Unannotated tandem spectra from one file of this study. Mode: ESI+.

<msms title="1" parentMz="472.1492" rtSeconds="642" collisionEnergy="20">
<mz>277.0962 428.0001 472.1497</mz>
<rel>100 3 18</rel>
</msms>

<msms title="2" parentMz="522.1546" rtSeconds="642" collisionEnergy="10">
<mz>346.1219 522.1543</mz>
<rel>3 100</rel>
</msms>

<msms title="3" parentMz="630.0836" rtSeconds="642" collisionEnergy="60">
<mz>181.0650 202.9820 229.9926 261.0027 263.0182 276.0137 279.0132 281.0288 288.0134 294.0241 295.0081 306.0240 308.0400 319.0205 320.0033 324.0346 331.0194 334.0190 338.0139 350.0139 361.0300</mz>
<rel>5 3 8 3 6 7 45 18 17 19 5 100 4 4 37 5 22 4 4 70 8</rel>
</msms>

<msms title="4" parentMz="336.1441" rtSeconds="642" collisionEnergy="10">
<mz>193.0492 277.0705 295.9977 336.1441</mz>
<rel>1 4 1 100</rel>
</msms>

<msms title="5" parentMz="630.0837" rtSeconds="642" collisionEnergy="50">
<mz>279.0132 288.0135 306.0241 320.0034 331.0194 334.0190 349.0315 350.0140 359.0142 361.0299 378.0089 389.0249</mz>
<rel>4 6 35 18 44 5 5 100 5 48 11 10</rel>
</msms>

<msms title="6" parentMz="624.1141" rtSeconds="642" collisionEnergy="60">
<mz>56.9649 150.0075 157.9915 169.0173 176.0020 179.0017 181.0171 190.0176 194.0126 194.9965 196.9743 197.0123 199.0277 208.0282 212.0231 213.0071 215.9969 226.0387 234.0074 252.0180 270.0285</mz>
<rel>6 8 7 4 46 3 5 25 100 12 4 3 5 65 11 13 13 28 59 59 14</rel>
</msms>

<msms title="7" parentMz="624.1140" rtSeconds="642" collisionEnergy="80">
<mz>56.9649 131.9970 150.0075 157.9915 163.0067 169.0173 172.0071 176.0020 179.0016 181.0173 187.0278 190.0176 194.0125 194.9965 196.9743 199.0278 208.0282 212.0231 213.0071 226.0387 234.0073 252.0181</mz>
<rel>34 4 14 7 4 7 4 45 3 11 3 30 100 4 3 12 50 10 4 14 6 4</rel>
</msms>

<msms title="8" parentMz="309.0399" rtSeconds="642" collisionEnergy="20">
<mz>208.0284 234.0077 252.0183 270.0289 309.0397</mz>
<rel>4 31 100 34 6</rel>
</msms>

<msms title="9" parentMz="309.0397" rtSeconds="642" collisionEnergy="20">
<mz>224.0008 234.0078 249.9801 252.0183 264.0069 265.0276 267.9907 270.0289 309.0402</mz>
<rel>6 26 5 100 5 5 5 45 7</rel>
</msms>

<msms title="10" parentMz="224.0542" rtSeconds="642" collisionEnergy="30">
<mz>113.9631 149.0225</mz>
<rel>7 100</rel>
</msms>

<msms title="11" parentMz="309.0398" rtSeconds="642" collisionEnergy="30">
<mz>176.0021 190.0178 194.0127 208.0284 215.9971 224.0008 226.0389 234.0076 249.9800 252.0182 264.0069 270.0288</mz>
<rel>9 9 20 30 13 9 16 69 5 100 3 28</rel>
</msms>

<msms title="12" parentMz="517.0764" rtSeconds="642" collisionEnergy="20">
<mz>121.0285 130.0499 177.0548 196.0606 232.0268 250.0370 251.9805 252.0406 266.1026 269.9909 278.0323 296.0428 304.0113 321.1222 322.0222 337.0330 340.0332 381.0242 423.9505 455.0754 499.0642 517.0755</mz>
<rel>7 7 20 16 10 7 16 9 16 100 76 25 20 6 67 7 21 10 6 17 23 17</rel>
</msms>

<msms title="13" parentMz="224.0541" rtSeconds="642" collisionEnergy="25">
<mz>113.9630 141.9577 149.0224 159.9682</mz>
<rel>6 4 100 5</rel>
</msms>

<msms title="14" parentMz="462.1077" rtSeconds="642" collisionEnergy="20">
<mz>72.0807 177.0548 211.0279 229.0384 247.0487 268.0493 277.0956 286.0601 286.1067 308.0443 326.0547 359.9910 387.0752 405.0860 418.1190 444.1279 462.1072</mz>
<rel>2 22 10 40 7 8 5 12 4 7 7 3 63 5 2 3 100</rel>
</msms>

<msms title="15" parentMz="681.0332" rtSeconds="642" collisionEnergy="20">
<mz>383.9681 484.9809 485.9790 486.0899 502.9918 503.9902 605.9999</mz>
<rel>8 7 100 4 4 49 3</rel>
</msms>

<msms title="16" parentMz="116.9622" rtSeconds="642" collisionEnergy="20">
<mz>63.0232 75.9357 89.0389 93.9463 111.9569 116.9622</mz>
<rel>4 17 100 26 11 8</rel>
</msms>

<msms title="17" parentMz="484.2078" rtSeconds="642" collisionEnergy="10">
<mz>308.1753 336.0282 426.0238 484.2076</mz>
<rel>2 1 1 100</rel>
</msms>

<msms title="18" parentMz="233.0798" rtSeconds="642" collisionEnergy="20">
<mz>100.9912 119.0019 137.0125 140.9847 145.0176 163.0282 168.9798 181.0388 186.9904 187.1122 189.0439 191.9958 194.0131 207.0544 208.0285 209.9849 210.0063 210.0344 215.0900 215.1072 228.0174 233.0809</mz>
<rel>8 22 8 13 28 100 26 9 9 7 61 37 16 77 10 22 57 33 20 9 14 48</rel>
</msms>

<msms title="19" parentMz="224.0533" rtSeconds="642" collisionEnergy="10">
<mz>113.9630 141.9575 149.0221 159.9678</mz>
<rel>5 8 100 6</rel>
</msms>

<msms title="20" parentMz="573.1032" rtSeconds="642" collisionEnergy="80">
<mz>56.9650 84.9599 98.9755 102.9704 110.9755 126.9704 128.9860 144.9810 150.0075 162.9916 176.0020 178.0177 190.0177 194.0126 196.0280 199.0279 202.0175 208.0283 210.0075 220.0281 238.0388 256.0493</mz>
<rel>38 23 6 6 6 15 11 49 7 37 14 6 14 32 6 6 7 21 14 38 100 16</rel>
</msms>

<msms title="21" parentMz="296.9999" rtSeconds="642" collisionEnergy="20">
<mz>149.0598 176.9862 183.9889 184.9835 194.9970 200.9675 201.9994 209.0117 211.9836 213.0075 227.9786 240.0450 251.0425 251.1795 253.0389 255.9733 269.9894 273.9839 279.0560 279.2326 291.9946</mz>
<rel>3 3 36 4 31 4 7 7 3 41 7 4 4 10 4 93 3 100 5 6 11</rel>
</msms>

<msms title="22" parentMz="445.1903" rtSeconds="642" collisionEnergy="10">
<mz>209.0799 324.1701 325.1737 445.1920</mz>
<rel>19 100 13 90</rel>
</msms>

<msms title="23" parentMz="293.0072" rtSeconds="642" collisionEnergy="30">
<mz>168.9797 170.9954 177.9801 179.9957 180.9909 186.9901 191.9954 194.0127 195.9907 196.9746 198.0063 207.9905 208.0284 212.9694 214.9852 223.9855 226.0010 234.0077 241.9960 251.9804 252.0182 269.9911</mz>
<rel>6 14 11 44 26 4 4 5 14 86 9 13 6 7 37 40 7 10 10 100 14 63</rel>
</msms>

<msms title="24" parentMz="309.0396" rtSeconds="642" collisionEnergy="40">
<mz>56.9650 150.0076 168.0181 176.0020 190.0177 194.0126 197.0122 199.0279 208.0283 212.0231 212.9846 217.0282 224.0007 226.0388 231.0442 234.0076 239.9955 244.0493 249.0547 252.0181 270.0286 275.0343</mz>
<rel>5 9 18 6 5 84 7 11 58 77 6 7 9 100 5 30 5 12 7 71 34 5</rel>
</msms>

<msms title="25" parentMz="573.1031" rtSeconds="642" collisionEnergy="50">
<mz>126.9704 144.9810 162.9915 176.0020 190.0175 194.0126 208.0282 215.9968 220.0283 226.0387 234.0075 238.0388 248.0230 252.0181 256.0493 262.0387 264.0179 266.0337 270.0285 280.0494 290.0336 308.0443</mz>
<rel>10 34 26 8 8 19 30 7 33 16 37 100 25 53 16 13 5 22 15 9 25 27</rel>
</msms>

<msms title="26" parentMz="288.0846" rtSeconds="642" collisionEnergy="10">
<mz>247.0167 279.0132 288.0846</mz>
<rel>1 1 100</rel>
</msms>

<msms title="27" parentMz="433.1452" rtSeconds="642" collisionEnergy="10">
<mz>61.0393 137.0593 179.0699 197.0805 237.0715 257.1132 433.1426</mz>
<rel>100 4 22 4 13 9 6</rel>
</msms>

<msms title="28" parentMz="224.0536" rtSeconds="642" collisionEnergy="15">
<mz>113.9631 141.9576 149.0222 159.9679</mz>
<rel>4 6 100 5</rel>
</msms>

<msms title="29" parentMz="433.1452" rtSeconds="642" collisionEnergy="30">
<mz>61.0393 137.0593 179.0699 275.0200</mz>
<rel>100 33 8 12</rel>
</msms>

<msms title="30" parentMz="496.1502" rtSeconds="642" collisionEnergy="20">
<mz>409.1177 496.1485</mz>
<rel>100 9</rel>
</msms>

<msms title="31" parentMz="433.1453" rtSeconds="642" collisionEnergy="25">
<mz>61.0393 137.0594 179.0700 275.0200</mz>
<rel>100 24 16 8</rel>
</msms>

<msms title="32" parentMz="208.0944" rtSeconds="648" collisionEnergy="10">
<mz>121.0283 125.9861 143.9966 149.0938 162.0992 165.9709 170.9949 179.9954 180.1742 180.9908 182.9977 183.9815 184.9874 185.0188 185.0482 190.0176 190.0946 195.9901 198.0058 198.9697 203.0592 208.0951</mz>
<rel>3 3 3 7 2 3 2 13 2 3 3 3 5 3 15 11 3 2 2 2 6 100</rel>
</msms>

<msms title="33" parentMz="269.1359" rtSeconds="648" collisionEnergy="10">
<mz>146.9837 147.0800 164.9944 178.2251 196.0607 205.1227 206.0915 209.1179 215.1068 226.0147 226.9989 233.1178 241.0471 244.0253 245.0100 246.0147 246.0439 246.8865 250.9835 251.1280 251.9808 269.1364</mz>
<rel>1 1 1 1 1 1 2 1 1 5 3 2 1 1 1 1 1 1 1 5 2 100</rel>
</msms>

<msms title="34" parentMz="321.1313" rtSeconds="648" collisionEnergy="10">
<mz>117.1412 121.0288 127.0925 128.1073 138.1429 161.0718 215.8061 234.0082 251.9949 252.0184 256.9091 270.0293 274.9608 277.0271 279.0545 280.0130 293.0716 295.3158 297.0661 298.0241 298.9021 321.1317</mz>
<rel>1 1 1 3 1 1 1 2 1 5 2 3 2 1 4 12 1 1 1 2 1 100</rel>
</msms>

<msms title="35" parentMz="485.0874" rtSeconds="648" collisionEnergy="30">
<mz>145.0286 177.0549 208.0283 215.9971 226.0389 234.0076 252.0182 264.0547 270.0288 282.0652 290.0338 308.0444 321.0667 326.0550 365.0658 366.0652 382.9701 383.0761 384.0759 410.0551 428.0656 446.0761</mz>
<rel>4 44 15 5 10 29 54 7 23 16 22 100 9 98 25 15 8 9 18 80 59 9</rel>
</msms>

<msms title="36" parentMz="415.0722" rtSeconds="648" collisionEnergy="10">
<mz>94.0865 104.9760 115.9629 151.9470 159.0308 223.0965 264.2436 271.0729 299.9980 300.1561 312.0038 331.0800 331.9535 359.0559 388.0094 388.0287 389.0251 397.9980 398.0651 406.0385 407.0348</mz>
<rel>10 10 9 8 9 18 10 10 14 10 8 10 10 10 16 100 73 13 25 15 14</rel>
</msms>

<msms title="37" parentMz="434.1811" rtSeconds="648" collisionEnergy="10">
<mz>183.0800 258.1486 259.1517 359.1124 360.1164 434.1807</mz>
<rel>30 49 4 72 11 100</rel>
</msms>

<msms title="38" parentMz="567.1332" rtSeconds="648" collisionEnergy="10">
<mz>109.1225 177.0547 235.0742 236.2343 328.9016 343.1716 391.1004 487.5240 488.0146 567.1329</mz>
<rel>3 4 3 3 3 3 100 3 3 86</rel>
</msms>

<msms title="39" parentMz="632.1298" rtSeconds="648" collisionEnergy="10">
<mz>377.0553 410.0398 437.0273 437.0791 455.0451 455.0869 456.0972 614.1201 632.1309</mz>
<rel>6 19 3 20 7 12 100 3 60</rel>
</msms>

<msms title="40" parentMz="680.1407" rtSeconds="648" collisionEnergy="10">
<mz>274.0690 429.0608 484.9811 485.0869</mz>
<rel>4 16 3 100</rel>
</msms>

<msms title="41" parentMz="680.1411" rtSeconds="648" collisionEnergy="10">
<mz>274.0691 404.0325 415.0708 429.0613 484.9812 485.0869 485.2319 503.0972</mz>
<rel>4 3 4 14 6 100 3 5</rel>
</msms>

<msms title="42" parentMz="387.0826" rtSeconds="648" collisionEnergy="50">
<mz>121.0285 176.0018 181.0649 190.0177 194.0125 208.0281 210.9686 221.9853 226.0385 229.0495 237.0183 239.0339 247.0603 255.0287 257.0444 273.0395 274.0178 277.0178 284.9843 292.0286 304.0285 312.9799</mz>
<rel>22 26 37 26 55 59 36 20 22 54 22 100 23 48 48 24 19 82 17 28 31 19</rel>
</msms>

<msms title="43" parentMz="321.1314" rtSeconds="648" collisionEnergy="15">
<mz>74.9098 101.0923 102.9082 117.1428 121.0288 128.1072 178.2274 202.0872 233.0695 234.0079 252.0186 261.0447 270.0288 274.9603 277.0273 277.0963 279.0548 280.0115 287.9832 298.0089 298.0363 321.1318</mz>
<rel>1 1 1 1 1 7 3 1 1 4 16 1 8 3 2 2 2 6 2 1 1 100</rel>
</msms>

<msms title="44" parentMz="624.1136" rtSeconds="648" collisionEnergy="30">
<mz>213.0068 215.9966 234.0071 252.0176 269.9913 270.0282 291.0286 309.0391 310.0390 326.0335 327.0497 328.0490 354.0282 372.0388 429.0603</mz>
<rel>4 14 64 100 5 41 9 41 6 3 5 10 59 73 45</rel>
</msms>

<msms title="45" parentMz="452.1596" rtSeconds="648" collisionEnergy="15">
<mz>60.0587 81.1127 138.8250 151.1803 181.0363 199.0968 239.1499 258.1138 259.1005 276.1269 345.1143 351.0398 365.8425 402.8480 410.4392 415.4000 446.5474 452.1591</mz>
<rel>4 4 4 4 4 8 4 5 42 100 4 4 4 4 4 3 4 82</rel>
</msms>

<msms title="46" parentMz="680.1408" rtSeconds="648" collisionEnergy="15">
<mz>84.0104 88.0851 172.9500 178.2247 274.0683 295.2260 324.0144 347.1560 348.0526 429.0605 456.9280 484.9813 485.0867 502.9910 609.4873</mz>
<rel>6 7 6 10 7 6 3 6 5 11 6 27 100 10 6</rel>
</msms>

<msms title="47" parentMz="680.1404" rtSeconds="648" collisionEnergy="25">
<mz>177.0541 234.0079 252.0180 274.0680 291.0294 308.0444 326.0554 354.0286 364.9595 365.0648 372.0389 382.9700 383.0769 410.0548 415.0710 428.0654 429.0601 441.0964 484.9816 485.0866 502.9907 503.0971</mz>
<rel>10 4 13 5 8 14 8 8 12 15 8 23 5 67 5 36 20 7 29 100 13 6</rel>
</msms>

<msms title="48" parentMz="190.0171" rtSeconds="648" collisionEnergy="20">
<mz>56.9650 58.0652 121.0285 138.9858 148.9687 149.0235 152.9845 162.0916 163.0067 166.9792 167.0005 167.0284 170.9951 172.0073 178.9879 179.0018 180.9797 181.0168 184.9745 184.9892 185.0113 190.0177</mz>
<rel>8 1 2 2 2 3 3 2 2 32 9 2 3 7 1 8 3 3 2 4 2 100</rel>
</msms>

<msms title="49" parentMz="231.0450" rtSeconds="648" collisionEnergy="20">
<mz>190.0179 207.9917 208.0286 226.0392</mz>
<rel>20 5 100 75</rel>
</msms>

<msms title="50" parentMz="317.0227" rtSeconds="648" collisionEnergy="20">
<mz>235.0110 247.9995 252.0185 252.9784 253.0219 257.9880 266.0100 270.0284 270.9892 271.0343 271.2056 275.9947 294.0052 317.0235</mz>
<rel>3 35 7 31 13 4 12 4 25 5 5 100 41 6</rel>
</msms>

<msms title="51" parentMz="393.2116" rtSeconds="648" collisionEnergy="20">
<mz>57.0356 83.1087 88.8742 128.0441 144.0446 165.0914 177.0545 178.2269 199.1291 217.0477 217.0843 217.0963 218.0430 227.2517 233.0693 246.0071 255.0699 270.0073 313.9948 327.7642 332.0071 393.2106</mz>
<rel>2 2 1 2 3 2 5 7 2 4 3 4 6 2 2 2 2 2 2 2 2 100</rel>
</msms>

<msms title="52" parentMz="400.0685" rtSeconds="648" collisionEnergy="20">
<mz>85.0887 111.0439 121.0285 129.0546 144.0447 178.2280 180.1079 199.0735 205.0159 223.0265 223.0942 223.1440 224.0377 224.0636 224.0973 224.1285 252.0181 270.0284 354.0297 355.9513 400.0693</mz>
<rel>3 3 8 4 3 10 3 5 100 3 7 3 46 4 6 9 10 4 4 4 5</rel>
</msms>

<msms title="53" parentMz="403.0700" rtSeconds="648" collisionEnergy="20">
<mz>121.0285 207.0166 208.0143 227.1262 269.9917 403.0687</mz>
<rel>3 11 100 12 8 12</rel>
</msms>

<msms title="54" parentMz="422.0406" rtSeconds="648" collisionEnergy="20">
<mz>144.0448 153.8041 170.9965 183.0807 193.1224 211.1335 229.1436 232.9978 246.1134 260.0229 260.9915 278.0341 288.0184 296.0233 301.1197 306.0294 316.0135 334.0240 352.0356 373.7429 376.0338 394.0452</mz>
<rel>6 4 5 5 11 12 6 7 6 19 6 31 22 5 11 34 54 100 5 4 19 19</rel>
</msms>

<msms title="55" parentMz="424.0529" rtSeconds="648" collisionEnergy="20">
<mz>121.0284 148.9239 180.9329 200.2369 229.0007 248.0933 248.1285 251.9803 252.0178 269.9908 270.0280 294.1591 354.9417 372.4260 372.9513 381.9008 385.8785 424.0549</mz>
<rel>7 3 3 3 29 10 10 24 13 100 6 3 7 4 5 3 3 7</rel>
</msms>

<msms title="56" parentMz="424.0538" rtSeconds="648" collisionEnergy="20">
<mz>121.0284 135.0923 149.9649 209.8126 229.0012 248.0928 251.9805 252.0188 258.2874 269.9913 270.0291 330.9008 335.9718 354.9425 372.9524 393.9749 424.0555</mz>
<rel>8 4 4 4 22 7 25 14 4 100 8 4 10 8 9 4 8</rel>
</msms>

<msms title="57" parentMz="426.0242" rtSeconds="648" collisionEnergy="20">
<mz>224.0118 248.0220 249.1087 251.1243 252.0069 266.0328 268.0017 269.0104 270.0176 286.0122 295.9967 310.0126 311.0198 322.0124 323.0204 336.0284 338.0075 339.0154 340.0233 350.0075 351.0149 426.0243</mz>
<rel>11 3 22 6 15 4 6 5 6 7 3 100 29 10 8 17 6 5 10 4 3 9</rel>
</msms>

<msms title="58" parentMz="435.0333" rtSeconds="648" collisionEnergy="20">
<mz>144.0445 191.9954 234.0066 235.9852 250.9700 253.9962 259.0957 277.9961 305.9906 313.9962 332.0063 350.0173 375.9966 389.0253 394.0070 407.0368 412.0175 417.0195 435.0309</mz>
<rel>4 4 5 5 3 6 4 7 6 14 6 4 7 12 100 6 6 4 11</rel>
</msms>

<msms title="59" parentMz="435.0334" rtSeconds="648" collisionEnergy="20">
<mz>144.0449 234.0058 253.9966 277.9969 305.9905 313.9965 332.0070 352.0353 375.9972 389.0257 394.0076 412.0176 435.0327</mz>
<rel>5 6 4 4 4 13 7 4 8 3 100 6 3</rel>
</msms>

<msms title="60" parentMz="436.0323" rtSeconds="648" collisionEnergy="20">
<mz>144.0445 214.9977 233.0091 254.9940 260.1865 275.0188 278.0444 278.9940 290.9938 292.9729 297.0050 306.9891 309.0050 314.9943 316.0133 330.0289 333.0056 334.0227 376.9951 395.0059 413.0161</mz>
<rel>6 5 10 4 5 6 3 28 8 6 8 16 10 21 3 4 10 4 16 100 12</rel>
</msms>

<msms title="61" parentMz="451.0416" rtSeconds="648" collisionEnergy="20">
<mz>52.9083 121.0287 153.1469 173.0772 196.0620 236.0774 252.0185 255.9741 271.9871 272.9903 273.0656 273.9843 275.0905 287.7502 296.0827 331.0223 376.0112 394.0221 424.3064 428.0670 433.0385 451.0441</mz>
<rel>3 10 5 5 5 6 7 9 5 6 6 53 7 3 5 72 30 42 6 7 7 100</rel>
</msms>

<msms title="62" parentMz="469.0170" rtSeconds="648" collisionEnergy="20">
<mz>111.9648 114.0665 121.0287 149.9263 177.0550 191.0498 194.9988 196.0609 218.0429 238.0306 273.9628 274.0241 274.9608 291.9732 293.1367 359.2838 378.7246 387.0398 394.0787 425.0028</mz>
<rel>4 9 17 4 9 3 4 7 18 3 100 5 5 89 17 4 4 4 5 5</rel>
</msms>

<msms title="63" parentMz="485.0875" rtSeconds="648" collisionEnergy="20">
<mz>177.0543 178.2272 234.0072 252.0177 270.0292 290.0341 291.0287 308.0442 326.0539 364.9608 365.0649 382.9700 383.0762 410.0543 417.3221 428.0350 428.0653 439.1076 441.0950 446.0757 467.1035 485.0858</mz>
<rel>18 8 4 11 5 4 10 20 19 4 25 7 10 96 3 4 56 6 6 8 7 100</rel>
</msms>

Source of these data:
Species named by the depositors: Homo sapiens
Dataset: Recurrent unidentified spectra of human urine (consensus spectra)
